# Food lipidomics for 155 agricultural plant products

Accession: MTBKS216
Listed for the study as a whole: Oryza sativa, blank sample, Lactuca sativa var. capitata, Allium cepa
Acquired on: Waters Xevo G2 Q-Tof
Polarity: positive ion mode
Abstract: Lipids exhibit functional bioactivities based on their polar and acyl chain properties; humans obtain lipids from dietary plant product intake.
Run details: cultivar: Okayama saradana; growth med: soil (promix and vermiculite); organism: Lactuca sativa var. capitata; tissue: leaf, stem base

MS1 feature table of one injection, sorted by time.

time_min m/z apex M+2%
1.42 170.1297 6.0e2 -
1.42 314.2363 5.0e2 -
1.42 183.1459 5.1e2 -
1.42 476.2743 4.9e2 -
1.43 1000.3141 1.3e3 -
1.43 146.9735 4.5e2 -
1.43 1001.0728 3.6e2 -
1.43 999.3084 1.1e3 -
1.43 602.4269 7.3e2 -
1.44 519.3309 5.5e2 -
1.44 207.1609 3.1e2 -
1.45 618.4292 6.1e2 -
1.45 144.9854 4.5e2 -
1.45 149.0206 6.9e2 -
1.45 190.9625 3.7e2 -
1.46 149.9313 7.4e2 -
1.46 1000.3032 3.4e2 -
1.47 600.4214 7.5e2 -
1.47 149.0231 5.9e2 -
1.47 335.2605 5.4e2 -
1.47 277.2201 4.4e2 -
1.47 602.4131 3.7e2 -
1.47 300.2922 3.1e2 -
1.48 601.4192 1.4e3 -
1.48 190.9579 6.7e2 -
1.48 335.2664 3.0e2 -
1.48 617.4292 6.7e2 -
1.48 221.1544 3.8e2 -
1.49 574.3890 5.3e2 -
1.49 832.6133 5.0e2 -
1.49 538.2872 4.9e2 -
1.49 118.0872 3.2e2 -
1.50 383.2488 6.8e2 -
1.50 546.3564 5.9e2 -
1.50 391.2612 4.5e2 -
1.50 243.2149 3.5e2 -
1.50 521.3328 3.1e2 -
1.50 336.2599 2.9e2 -
1.50 515.3177 8.4e2 -
1.50 314.2354 3.3e2 -
